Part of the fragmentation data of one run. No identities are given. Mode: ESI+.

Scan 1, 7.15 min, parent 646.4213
587.324 14
462.312 13
357.171 13
349.184 13
340.865 16
334.855 13
291.291 13
237.931 17
236.919 16
220.931 13
200.950 14
193.079 16
184.074 100
129.989 15

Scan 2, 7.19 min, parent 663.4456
546.792 19
503.284 19
451.244 18
444.850 17
436.844 22
392.877 17
377.169 22
362.269 17
315.849 23
313.279 17
243.131 20
195.061 19
184.112 18
184.073 100

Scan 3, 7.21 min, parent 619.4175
553.160 59
551.275 62
350.880 72
330.908 70
319.190 55
278.916 61
278.149 61
262.917 89
236.031 66
227.164 74
226.952 85
209.123 60
184.075 82
128.954 100

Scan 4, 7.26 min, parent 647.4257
587.333 19
585.315 17
467.414 17
441.892 17
381.181 14
320.884 16
306.874 17
304.908 17
298.206 17
247.079 16
209.077 16
194.115 20
184.074 100
172.101 22

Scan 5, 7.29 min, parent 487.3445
467.318 56
444.291 66
423.737 100
386.166 60
352.865 60
351.069 54
339.168 70
315.820 61
257.017 75
220.928 78
213.037 76
181.038 71
158.966 51
139.075 85

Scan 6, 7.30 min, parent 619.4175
617.548 69
601.414 68
580.961 67
497.200 78
422.869 58
347.892 100
347.195 72
345.177 62
304.143 71
283.152 69
262.919 60
197.968 87
179.111 76
107.964 74

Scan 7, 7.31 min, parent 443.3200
408.329 70
405.158 74
385.138 62
361.138 60
283.253 100
281.137 88
280.990 64
239.138 78
219.921 86
189.019 77
181.017 58
165.055 74
149.025 60
123.039 74

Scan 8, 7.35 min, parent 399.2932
397.262 62
388.223 35
353.199 53
309.204 55
260.945 80
247.868 55
227.062 77
192.905 58
157.102 100
113.097 85

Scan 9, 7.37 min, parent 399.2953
298.898 52
290.928 68
281.177 69
269.037 75
261.151 65
250.123 72
246.954 88
235.017 66
229.193 82
184.072 75
164.951 95
155.101 88
141.068 72
100.075 100

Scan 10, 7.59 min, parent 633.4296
619.197 51
499.298 62
484.354 58
457.090 83
434.875 67
418.877 85
394.265 69
324.137 51
262.913 64
258.930 50
226.952 69
219.128 53
212.095 60
184.073 100

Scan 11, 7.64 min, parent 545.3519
543.323 62
501.747 77
498.298 62
432.484 78
421.296 69
346.899 66
292.229 68
279.112 62
274.879 77
226.954 59
200.953 74
135.010 69
121.065 86
115.112 100

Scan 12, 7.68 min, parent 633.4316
586.500 63
545.179 63
533.321 63
379.341 74
378.327 68
294.936 69
265.137 62
252.134 77
226.951 80
222.948 63
220.944 100
208.033 63
184.071 63
158.965 76

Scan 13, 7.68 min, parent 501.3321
499.372 79
497.076 63
488.853 75
447.343 88
447.271 60
412.314 88
391.232 77
363.126 54
342.310 100
262.929 77
257.120 79
164.039 79
158.964 70
104.108 61

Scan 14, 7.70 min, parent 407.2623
337.035 38
296.161 38
295.150 66
282.175 54
281.169 100
280.826 34
267.117 44
263.174 58
258.190 40
242.929 50
207.127 34
190.942 53
149.020 55
104.106 53

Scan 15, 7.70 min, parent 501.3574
485.391 44
445.270 41
443.323 43
434.236 50
391.243 45
311.053 46
279.188 41
259.054 61
249.176 50
231.954 44
226.944 100
158.962 58
123.041 48
111.078 66

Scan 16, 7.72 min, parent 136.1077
136.111 45
134.096 10
133.921 13
122.084 11
121.088 100
120.079 33
108.082 15
106.071 10
93.057 11

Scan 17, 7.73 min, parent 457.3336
411.298 70
401.318 77
372.868 70
359.298 77
349.274 58
331.229 63
313.205 75
309.154 64
288.086 62
272.912 60
269.059 69
256.020 100
240.929 69
184.077 82

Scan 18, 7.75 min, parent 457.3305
455.307 45
455.231 52
415.234 42
387.238 45
340.210 40
331.222 41
313.198 100
295.209 54
235.920 39
194.111 49
175.111 53
166.061 40
157.087 52
124.998 46

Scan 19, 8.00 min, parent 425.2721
343.165 56
337.234 46
262.897 50
259.119 43
246.916 48
245.075 52
241.156 41
238.948 46
223.091 44
220.928 100
215.105 47
158.971 51
139.036 43
122.072 55

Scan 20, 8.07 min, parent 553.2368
519.328 81
492.791 72
419.194 75
377.314 81
273.107 72
265.963 81
262.927 64
246.910 65
226.946 68
220.941 100
197.087 83
180.103 89
172.959 82
129.985 63

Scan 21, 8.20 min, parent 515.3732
482.179 68
469.792 92
468.284 80
440.266 66
372.904 77
362.922 56
345.118 76
311.925 69
295.169 66
266.900 100
226.945 76
200.942 70
174.935 63
158.970 59

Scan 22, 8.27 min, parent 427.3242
425.276 69
412.313 70
381.290 66
362.240 66
352.231 61
339.015 61
309.207 59
233.096 58
229.006 76
220.945 92
207.170 100
184.072 59
177.066 65
158.961 73

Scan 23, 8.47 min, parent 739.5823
509.018 12
401.930 12
398.890 11
385.171 11
383.297 18
382.298 24
381.297 100
379.257 13
262.919 11
243.933 17
210.042 11
184.070 11
158.968 11
128.955 12

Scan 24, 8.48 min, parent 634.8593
433.197 14
433.044 15
430.918 15
400.865 15
387.005 20
359.904 16
294.934 18
278.136 19
227.963 16
226.990 17
226.951 100
161.021 14
158.964 14
125.061 18

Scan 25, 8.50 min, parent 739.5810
737.406 11
736.471 12
534.881 13
421.309 13
398.891 26
397.263 11
382.305 41
381.300 100
312.925 11
267.063 14
265.955 12
243.945 15
226.948 37
158.966 11

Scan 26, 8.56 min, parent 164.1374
164.141 17
162.128 31
149.119 31
148.109 30
146.095 14
136.110 16
135.103 67
134.094 100
133.077 10
122.090 10
121.089 31
120.088 20
117.065 13
105.042 17

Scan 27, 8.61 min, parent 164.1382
150.118 9
149.119 22
148.115 15
147.100 16
136.076 11
135.104 100
134.096 51
121.084 16
120.083 58
103.055 7
69.032 16

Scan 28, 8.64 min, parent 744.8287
742.565 15
652.700 15
472.902 33
469.922 21
464.275 14
420.913 14
404.907 26
404.875 13
386.241 26
385.235 100
265.962 17
226.947 26
200.948 15
184.078 32

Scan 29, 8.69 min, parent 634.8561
632.399 15
631.341 20
619.273 14
547.437 18
393.295 15
337.249 17
295.187 15
294.876 18
291.910 15
277.135 14
262.923 14
226.950 100
181.082 16
158.965 13

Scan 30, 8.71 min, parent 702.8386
659.469 17
658.483 23
637.384 15
631.455 14
598.889 15
515.363 16
498.884 16
430.906 18
364.265 16
362.918 50
294.943 23
226.949 100
211.087 19
158.962 21

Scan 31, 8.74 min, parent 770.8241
768.602 16
710.498 14
703.497 17
680.510 15
568.907 13
559.543 18
368.921 14
362.924 23
270.983 18
226.949 100
187.084 15
184.070 16
124.998 16
107.969 14

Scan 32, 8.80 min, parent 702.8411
676.863 13
434.032 18
430.916 22
362.923 43
305.908 18
295.955 12
294.936 11
228.951 18
226.950 100
206.057 12
203.097 13
184.070 15
181.076 13
158.962 37

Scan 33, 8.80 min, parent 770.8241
767.579 13
531.882 12
482.750 12
430.918 12
395.905 14
362.920 38
336.918 16
301.151 16
268.214 13
226.949 100
215.087 12
184.073 55
181.073 15
158.961 18

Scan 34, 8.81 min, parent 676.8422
576.387 16
423.212 17
394.288 19
350.167 20
336.929 34
332.215 16
286.905 18
277.186 16
233.113 18
226.949 26
200.952 100
184.080 16
166.054 18
129.989 17

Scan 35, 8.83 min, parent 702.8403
566.911 15
564.941 14
532.361 12
431.917 12
364.938 14
363.931 16
362.930 12
354.183 15
307.149 16
294.942 21
227.962 18
226.949 100
184.075 15
175.958 14

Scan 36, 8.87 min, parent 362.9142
361.223 23
361.150 23
321.004 22
296.191 17
294.204 26
286.288 16
227.946 22
227.058 17
226.948 80
207.098 19
199.916 20
158.964 100
149.021 29
90.976 28

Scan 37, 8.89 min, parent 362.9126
361.252 20
347.169 13
345.388 17
344.224 25
307.111 13
294.933 20
262.842 17
251.162 23
228.955 24
226.952 49
216.102 12
200.959 20
159.964 27
158.965 100

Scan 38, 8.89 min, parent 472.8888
471.377 14
471.082 14
399.248 17
337.924 14
336.992 18
336.941 15
265.970 14
227.953 18
226.948 16
205.127 18
203.097 13
200.951 100
135.003 18
123.942 18

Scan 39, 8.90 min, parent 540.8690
539.313 22
500.343 22
442.231 16
364.303 19
305.213 18
273.238 15
242.945 18
211.068 20
201.083 17
200.951 100
158.965 20
135.004 15
132.990 21
99.081 17

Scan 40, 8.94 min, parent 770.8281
617.397 16
498.906 18
446.246 19
437.174 17
433.152 19
430.911 19
362.927 73
359.911 16
284.921 20
268.936 18
264.921 15
226.951 100
184.075 45
155.106 18

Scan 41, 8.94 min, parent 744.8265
583.873 20
566.884 18
500.491 19
472.913 18
441.864 19
430.910 16
402.888 18
401.934 23
393.291 16
336.928 100
226.952 41
200.953 31
184.077 18
158.964 18

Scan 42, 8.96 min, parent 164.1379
150.124 20
149.121 49
148.113 25
147.088 12
136.103 14
136.053 15
135.103 100
134.096 96
121.087 36
120.958 6
120.082 17
107.073 15
106.064 13
93.068 15

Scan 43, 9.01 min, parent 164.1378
153.075 12
150.091 13
149.116 15
148.111 20
147.097 24
146.095 14
136.103 19
135.125 13
135.104 100
134.098 40
124.072 15
122.096 15
121.090 14
120.081 30

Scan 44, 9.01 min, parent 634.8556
633.155 34
632.871 11
572.845 10
505.234 10
432.819 9
430.905 9
413.174 9
367.211 14
356.957 10
227.947 20
226.951 100
200.948 9
158.965 33
139.118 12

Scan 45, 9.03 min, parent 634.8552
633.152 13
626.976 10
600.370 12
496.828 10
495.414 14
370.188 12
362.946 11
296.946 11
258.910 10
233.084 13
228.960 14
226.952 100
176.971 11
158.966 21

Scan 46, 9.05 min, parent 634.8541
633.185 16
633.144 18
405.323 16
302.211 19
294.936 18
290.225 18
245.081 16
227.947 16
226.953 100
195.103 17
181.127 21
158.963 64
151.077 18
104.108 17

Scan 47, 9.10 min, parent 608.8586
590.415 13
589.400 14
478.362 19
378.922 16
336.927 38
331.748 16
237.197 17
227.959 14
226.953 27
211.049 19
201.960 32
200.952 100
158.963 18
88.969 19

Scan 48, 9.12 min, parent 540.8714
499.320 14
471.325 15
456.366 13
449.868 13
426.832 14
398.866 13
341.089 16
305.171 22
252.887 17
251.162 13
226.947 26
200.951 100
158.964 17
135.008 20

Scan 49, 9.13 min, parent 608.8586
535.345 14
472.909 24
431.925 14
412.802 14
404.914 37
402.956 16
389.141 14
336.928 100
276.184 14
265.968 19
202.955 14
200.952 86
158.964 29
152.077 13

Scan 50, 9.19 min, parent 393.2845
391.369 17
388.807 5
282.171 6
281.955 4
281.169 43
167.030 18
165.083 14
158.962 11
150.024 26
149.023 100
118.066 15
110.101 16
109.105 21

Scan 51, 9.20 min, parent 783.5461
480.275 3
442.858 4
431.263 3
415.266 6
414.269 18
413.266 55
410.189 3
395.307 4
394.298 27
393.671 3
393.296 100
309.130 4
302.157 3
158.956 3

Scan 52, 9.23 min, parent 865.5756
803.479 11
592.764 10
582.895 12
496.308 10
495.296 100
413.255 12
409.280 11
394.325 10
394.295 11
393.300 36
372.905 10
240.986 14
227.951 13
226.951 24

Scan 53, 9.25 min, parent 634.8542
566.822 11
429.295 11
427.145 12
413.340 13
393.295 11
386.292 11
362.926 22
320.867 13
294.942 19
294.896 12
265.112 12
226.950 100
158.962 23
90.974 15

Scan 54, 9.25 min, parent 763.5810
511.368 8
430.924 8
422.891 9
420.900 9
394.301 20
393.295 100
392.210 8
352.911 8
336.927 12
294.957 11
226.951 9
197.977 8
158.965 15
150.132 8

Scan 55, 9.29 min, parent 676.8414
603.416 17
430.912 18
404.918 20
394.293 18
362.934 31
336.925 53
320.862 17
270.968 16
243.932 20
226.952 29
200.953 100
158.964 17
150.122 19
90.982 20

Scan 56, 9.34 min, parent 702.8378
627.415 12
430.912 21
421.226 12
363.291 13
362.929 37
361.789 12
361.135 15
294.926 12
285.929 12
227.947 14
226.951 100
218.955 14
158.965 21
150.101 13

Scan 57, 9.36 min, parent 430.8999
428.306 8
396.177 9
393.306 7
373.239 9
359.201 8
310.272 10
294.940 9
228.949 8
226.951 17
184.891 13
164.946 8
158.963 100
140.952 10
81.945 8

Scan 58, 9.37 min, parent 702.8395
574.843 8
513.359 9
457.380 15
364.874 9
362.925 47
336.931 10
321.859 10
294.943 16
282.293 9
227.958 9
226.952 100
200.959 9
199.141 10
158.964 9

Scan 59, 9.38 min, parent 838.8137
774.851 15
641.840 13
569.892 14
498.896 24
431.906 17
430.911 100
389.868 13
388.922 15
375.931 14
362.928 56
353.132 15
294.936 13
226.951 70
200.959 14

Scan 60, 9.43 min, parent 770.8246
768.586 15
498.900 24
489.893 12
430.914 42
363.931 16
362.924 31
294.943 18
261.134 12
227.953 22
226.950 100
200.948 12
184.074 12
159.966 13
158.962 21

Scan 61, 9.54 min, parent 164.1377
150.121 9
149.122 20
148.109 10
136.107 6
135.103 100
134.934 6
134.097 61
132.079 7
121.089 7
120.080 18
119.077 6
107.078 7
104.062 7
93.069 10

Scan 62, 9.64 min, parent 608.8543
585.408 13
379.917 11
367.170 11
336.920 18
294.941 11
277.184 11
268.056 10
243.945 10
226.948 34
223.055 10
207.997 11
201.955 10
200.952 100
111.120 12

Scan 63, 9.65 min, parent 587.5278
585.478 26
584.378 29
520.359 27
520.254 27
519.238 30
362.925 24
336.934 45
244.988 27
243.933 32
226.949 100
216.931 30
200.949 47
186.888 36
158.962 32

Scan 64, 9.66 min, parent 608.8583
599.211 12
583.872 13
514.884 11
472.899 12
404.916 49
362.920 12
337.930 17
336.982 14
336.926 100
270.967 11
265.964 12
201.956 14
200.950 85
123.046 11

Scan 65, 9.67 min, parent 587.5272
585.405 65
521.285 61
404.916 100
362.924 53
361.146 42
331.172 42
294.944 42
262.110 49
242.924 47
227.953 43
226.946 46
200.952 48
161.015 44
158.959 60

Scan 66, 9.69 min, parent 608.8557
450.327 12
446.926 12
336.928 27
336.867 17
310.921 11
265.960 13
256.166 12
226.949 19
202.949 11
201.955 13
200.952 100
180.068 13
158.961 13
151.075 11

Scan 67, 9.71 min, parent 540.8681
538.365 15
378.900 18
310.931 14
294.855 14
287.118 15
274.951 18
270.970 12
242.936 13
226.946 25
200.952 100
199.989 15
184.915 12
184.883 12
134.996 13

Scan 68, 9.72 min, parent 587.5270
521.152 33
448.936 42
362.913 35
346.947 33
337.932 34
311.950 43
294.930 44
276.931 35
244.975 38
227.956 37
226.952 100
217.071 32
200.950 43
195.100 36

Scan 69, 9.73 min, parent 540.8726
514.887 9
422.844 9
350.849 11
336.932 11
265.958 10
253.878 8
243.940 11
226.950 13
217.097 9
200.951 100
197.982 8
154.972 8
135.003 10
129.984 11

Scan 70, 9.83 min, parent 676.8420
642.349 13
568.971 12
404.921 16
362.925 14
337.931 15
336.928 46
310.927 11
307.185 12
268.951 13
265.962 18
226.950 19
218.917 14
200.952 100
158.962 21

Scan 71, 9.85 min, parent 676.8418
583.871 26
582.886 19
540.906 35
498.890 20
474.941 22
472.911 55
407.278 21
404.915 73
336.929 100
272.191 20
265.962 20
226.951 50
201.954 20
200.951 89

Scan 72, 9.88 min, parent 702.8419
631.896 6
504.967 8
498.904 9
433.839 6
430.922 17
362.930 42
353.918 6
336.121 7
295.977 6
294.940 9
243.946 6
228.998 8
226.952 100
158.966 18

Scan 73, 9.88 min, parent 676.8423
498.885 30
474.895 18
472.901 37
404.915 92
394.294 18
363.924 17
336.975 17
336.928 100
294.940 17
265.962 30
226.952 28
200.952 58
158.992 19
108.955 19

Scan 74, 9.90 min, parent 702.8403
566.885 7
516.991 6
498.908 8
430.917 17
427.356 7
363.924 6
362.926 39
320.864 11
294.939 28
227.953 15
226.952 100
200.948 6
158.964 12
123.051 7

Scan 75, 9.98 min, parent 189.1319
160.114 15
159.089 13
158.094 16
157.075 12
151.112 11
149.118 34
148.117 30
146.105 16
135.100 17
134.097 100
133.093 15
123.090 16
121.087 13
118.963 12

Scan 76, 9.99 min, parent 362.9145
361.283 14
305.179 22
263.130 10
254.238 15
240.046 15
231.071 18
230.058 13
226.949 26
221.110 19
182.900 14
176.974 21
158.964 100
148.115 13
132.085 19

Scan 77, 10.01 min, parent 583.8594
530.882 14
451.002 14
379.915 15
314.010 15
310.876 14
283.113 15
265.959 14
264.921 16
243.940 27
242.924 17
226.987 17
226.949 100
200.962 16
107.967 16

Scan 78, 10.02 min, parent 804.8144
802.618 18
802.556 17
634.904 25
634.870 19
539.356 17
488.873 20
474.898 18
443.296 17
362.929 37
294.945 18
226.951 100
218.921 17
184.070 19
158.963 25

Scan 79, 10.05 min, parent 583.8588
472.900 20
379.916 16
362.949 17
362.923 22
336.934 21
320.857 15
310.902 16
242.926 15
226.953 100
216.910 16
183.786 16
158.966 16
131.108 15
107.969 18

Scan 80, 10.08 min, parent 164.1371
149.120 16
148.109 14
147.056 6
136.107 29
135.104 100
134.095 64
122.095 6
121.089 15
120.081 15
117.059 5
116.060 8
107.072 10
106.066 7
105.056 13

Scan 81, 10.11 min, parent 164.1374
162.123 10
149.119 43
148.114 27
147.095 8
146.102 8
136.105 23
135.103 100
134.097 96
122.096 10
120.082 31
119.074 11
117.063 8
107.071 19
106.066 22

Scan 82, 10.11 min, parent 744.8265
542.956 20
472.904 38
446.897 19
430.907 36
404.911 17
362.924 24
336.929 93
301.138 20
265.962 56
243.944 20
242.920 22
226.948 100
200.952 43
184.073 21

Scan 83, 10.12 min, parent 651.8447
542.817 16
383.247 13
362.931 21
336.952 12
333.163 12
310.923 13
265.951 14
243.945 32
242.933 16
242.849 15
226.951 100
174.943 15
158.965 19
150.132 15

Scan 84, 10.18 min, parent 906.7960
634.862 30
609.862 23
566.893 54
499.902 22
498.898 100
494.435 21
478.833 25
431.916 33
430.910 88
378.919 22
362.923 86
294.935 25
226.952 70
158.962 35

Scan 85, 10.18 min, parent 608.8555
537.387 19
519.132 18
479.927 18
472.892 23
404.914 63
362.941 25
338.993 17
336.925 100
320.870 22
265.960 17
226.952 52
201.951 22
200.952 88
191.079 22

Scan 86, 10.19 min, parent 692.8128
690.467 17
657.435 15
524.829 15
463.275 16
462.898 17
408.965 15
352.899 42
336.926 36
298.966 16
285.932 17
226.951 100
217.781 17
216.924 32
200.957 26

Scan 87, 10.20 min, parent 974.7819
702.867 23
659.314 15
634.876 30
566.883 21
499.910 27
498.954 15
498.900 74
456.931 15
430.909 100
362.922 53
310.913 14
283.085 16
226.952 46
175.952 14

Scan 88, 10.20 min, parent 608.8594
510.894 14
474.392 12
472.887 33
406.995 14
405.920 12
405.006 14
404.911 53
379.922 14
362.922 14
336.928 100
265.961 70
260.899 12
226.948 20
200.952 80

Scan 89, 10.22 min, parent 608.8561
431.914 13
430.914 11
414.264 11
410.267 14
405.196 10
336.928 33
270.973 11
252.878 10
242.936 10
226.954 37
201.954 10
200.952 100
158.966 21
129.987 10

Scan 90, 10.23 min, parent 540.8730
540.874 16
437.145 18
362.926 15
298.915 16
271.059 15
268.962 16
265.960 23
227.963 16
201.954 14
200.952 100
175.152 15
158.965 18
135.006 15
132.983 15

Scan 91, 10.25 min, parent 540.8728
471.403 16
470.353 18
363.912 19
337.844 16
235.127 18
226.950 42
209.074 18
201.962 24
200.951 100
199.973 17
184.880 15
160.970 17
129.988 24
106.964 19

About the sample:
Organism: Acropora yongei
MS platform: maXis
Study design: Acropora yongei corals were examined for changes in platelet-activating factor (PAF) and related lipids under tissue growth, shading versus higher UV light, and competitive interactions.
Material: coral tissue extract
Extract: 70% methanol
Method: C18 UPLC, positive ESI, maXis Q-TOF
Project: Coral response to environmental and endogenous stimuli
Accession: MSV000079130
